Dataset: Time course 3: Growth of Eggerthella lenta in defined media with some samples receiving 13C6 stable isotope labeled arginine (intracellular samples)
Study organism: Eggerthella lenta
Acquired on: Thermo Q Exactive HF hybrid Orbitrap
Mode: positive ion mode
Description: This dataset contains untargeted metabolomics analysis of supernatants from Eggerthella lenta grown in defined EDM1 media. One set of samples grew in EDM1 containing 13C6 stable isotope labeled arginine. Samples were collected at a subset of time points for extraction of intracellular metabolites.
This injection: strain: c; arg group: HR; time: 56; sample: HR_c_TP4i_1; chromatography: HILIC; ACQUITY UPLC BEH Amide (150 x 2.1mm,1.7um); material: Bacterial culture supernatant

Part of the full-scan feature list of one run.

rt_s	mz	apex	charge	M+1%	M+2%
118	73.065	6.1e4	-	-	-
118	199.001	4.7e4	-	-	-
118	176.144	4.5e4	-	-	-
118	183.962	4.3e4	-	-	-
118	181.170	4.0e4	-	-	-
119	198.177	2.7e5	-	-	-
119	214.150	2.3e5	-	-	-
119	329.317	2.0e5	-	-	-
119	476.307	1.3e5	-	-	-
119	370.368	7.6e4	-	-	-
119	449.814	6.1e4	-	-	-
119	394.794	4.7e4	-	-	-
119	112.095	4.5e4	-	-	-
119	214.972	1.5e5	-	-	-
119	228.008	6.1e4	-	-	-
120	92.037	5.2e5	-	-	-
120	198.177	2.7e5	-	-	-
120	330.301	6.9e4	-	-	-
120	223.054	5.3e4	-	-	-
120	141.102	4.5e4	-	-	-
120	126.103	4.4e4	-	-	-
120	196.188	4.1e4	-	-	-
121	214.029	2.0e5	-	-	-
121	215.105	1.0e5	-	-	-
121	141.989	8.0e4	-	-	-
121	214.051	7.2e4	-	-	-
121	233.122	6.4e4	-	-	-
121	178.035	4.1e4	-	-	-
122	219.048	5.4e4	-	-	-
122	127.123	4.5e4	-	-	-
122	241.003	1.7e5	-	-	-
122	404.817	1.2e5	-	-	-
122	218.154	9.2e4	-	-	-
122	342.337	7.8e4	-	-	-
122	242.011	7.5e4	-	-	-
122	221.994	5.8e4	-	-	-
122	78.042	5.4e4	-	-	-
122	406.817	4.7e4	-	-	-
122	110.060	4.6e4	-	-	-
122	144.950	4.3e4	-	-	-
122	146.097	4.2e4	-	-	-
123	183.985	1.5e5	-	-	-
123	301.913	1.4e5	-	-	-
123	198.979	1.1e5	-	-	-
123	174.128	9.5e4	-	-	-
123	197.168	8.8e4	-	-	-
123	153.983	8.2e4	-	-	-
123	196.118	6.0e4	-	-	-
123	330.320	5.6e4	-	-	-
123	331.916	5.4e4	-	-	-
123	140.967	5.3e4	-	-	-
123	217.098	4.6e4	-	-	-
123	194.118	4.5e4	-	-	-
123	97.972	4.5e4	-	-	-
123	112.095	4.1e4	-	-	-
124	316.903	2.3e5	-	-	-
124	144.976	1.1e5	-	-	-
124	520.333	8.2e4	-	-	-
124	218.981	5.0e4	-	-	-
124	126.956	3.9e4	-	-	-
124	197.980	2.7e5	-	-	-
124	203.971	2.0e5	-	-	-
124	297.917	1.3e5	-	-	-
124	214.060	9.7e4	-	-	-
124	88.968	4.0e4	-	-	-
125	214.067	2.3e5	-	-	-
125	363.790	9.1e4	-	-	-
125	160.949	8.4e4	-	-	-
125	214.123	7.4e4	-	-	-
125	196.150	5.2e4	-	-	-
125	140.967	5.0e4	-	-	-
125	314.907	4.3e4	-	-	-
125	260.887	4.1e4	-	-	-
125	151.097	3.8e4	-	-	-
125	130.967	4.3e5	-	-	-
125	176.960	3.5e5	-	-	-
125	258.886	2.6e5	-	-	-
125	276.897	2.4e5	-	-	-
125	275.877	1.5e5	-	-	-
125	214.977	9.1e4	-	-	-
125	156.954	9.1e4	-	-	-
125	298.916	5.6e4	-	-	-
125	146.987	5.4e4	-	-	-
125	214.204	4.6e4	-	-	-
125	215.150	4.3e4	-	-	-
125	145.105	4.1e4	-	-	-
126	212.165	5.2e4	-	-	-
126	200.075	4.4e4	-	-	-
127	111.055	5.0e4	-	-	-
127	89.107	4.6e4	-	-	-
127	209.184	4.1e4	-	-	-
127	302.269	2.9e5	1	16	-
127	198.177	2.8e5	-	-	-
127	198.196	8.8e4	-	-	-
127	196.185	6.4e4	-	-	-
127	237.232	6.1e4	-	-	-
127	213.974	4.8e4	-	-	-
127	170.129	4.2e4	-	-	-
127	210.185	4.0e4	-	-	-
127	271.274	3.9e4	-	-	-
128	305.288	3.3e5	1	10	-
128	74.094	1.7e5	-	-	-
128	134.081	1.4e5	-	-	-
128	148.097	6.8e4	-	-	-
128	564.359	6.1e4	-	-	-
128	214.126	5.7e4	-	-	-
128	117.960	5.6e4	-	-	-
128	438.379	4.5e4	-	-	-
128	223.054	4.4e4	-	-	-
128	119.071	4.0e4	-	-	-
129	196.188	7.2e4	-	-	-
129	99.014	6.5e4	-	-	-
129	183.001	6.2e4	-	-	-
129	140.967	5.6e4	-	-	-
129	194.118	5.0e4	-	-	-
129	509.720	3.9e4	-	-	-
129	88.076	5.1e5	-	-	-
129	145.097	2.8e5	-	-	-
129	196.161	2.6e5	-	-	-
129	274.274	2.1e5	-	-	-
129	144.977	1.1e5	-	-	-
129	196.154	8.4e4	-	-	-
129	244.867	8.3e4	-	-	-
129	106.086	6.5e4	-	-	-
129	400.822	6.0e4	-	-	-
129	338.342	5.5e4	-	-	-
129	227.220	4.3e4	-	-	-
130	369.384	1.4e5	-	-	-
130	214.129	6.3e4	-	-	-
130	214.048	5.9e4	-	-	-
131	248.863	6.7e4	-	-	-
131	273.254	6.4e4	-	-	-
131	217.098	6.4e4	-	-	-
131	241.228	5.7e4	-	-	-
131	178.035	5.1e4	-	-	-
131	209.946	4.4e4	-	-	-
131	100.932	3.2e5	-	-	-
131	214.056	8.8e4	-	-	-
131	99.969	6.1e4	-	-	-
131	167.090	5.3e4	-	-	-
131	77.999	5.1e4	-	-	-
131	164.107	4.9e4	-	-	-
131	355.877	4.7e4	-	-	-
131	357.824	4.3e4	-	-	-
131	109.023	4.1e4	-	-	-
132	214.116	1.0e5	-	-	-
132	233.122	5.5e4	-	-	-
132	246.243	5.1e4	-	-	-
132	314.014	4.1e4	-	-	-
132	161.973	4.0e4	-	-	-
132	213.212	1.4e5	-	-	-
133	214.147	3.2e5	-	-	-
133	234.115	7.7e4	-	-	-
133	331.916	7.5e4	-	-	-
133	108.518	6.6e4	-	-	-
133	140.967	5.7e4	-	-	-
133	152.107	5.3e4	-	-	-
133	345.037	4.1e4	-	-	-
133	337.121	3.9e4	-	-	-
133	302.289	3.8e4	-	-	-
133	141.952	2.2e5	-	-	-
133	115.964	1.3e5	-	-	-
133	124.076	1.1e5	-	-	-
133	170.097	9.7e4	-	-	-
133	141.990	7.5e4	-	-	-
133	143.090	7.3e4	-	-	-
133	214.126	6.9e4	-	-	-
133	141.929	6.3e4	-	-	-
133	200.074	5.3e4	-	-	-
133	99.092	4.8e4	-	-	-
133	95.060	4.2e4	-	-	-
134	99.969	7.1e4	-	-	-
134	228.008	5.2e4	-	-	-
134	432.823	4.4e4	-	-	-
135	316.321	3.1e5	1	20	-
135	214.064	1.3e5	-	-	-
135	197.168	1.1e5	-	-	-
135	214.122	7.5e4	-	-	-
135	184.134	5.9e4	-	-	-
135	110.522	4.8e4	-	-	-
135	449.814	4.8e4	-	-	-
136	90.507	4.1e4	-	-	-
137	371.316	4.0e4	-	-	-
138	273.254	4.5e4	-	-	-
138	214.033	3.1e5	-	-	-
138	214.150	2.2e5	-	-	-
138	196.121	8.3e4	-	-	-
138	182.941	6.8e4	-	-	-
138	228.232	5.9e4	-	-	-
138	140.967	5.8e4	-	-	-
138	407.824	5.7e4	-	-	-
138	133.927	5.5e4	-	-	-
138	299.306	5.4e4	-	-	-
138	99.948	5.0e4	-	-	-
138	214.206	4.0e4	-	-	-
139	214.059	1.0e5	-	-	-
139	78.042	6.0e4	-	-	-
139	117.110	5.0e4	-	-	-
139	430.389	1.0e5	-	-	-
139	180.150	6.4e4	-	-	-
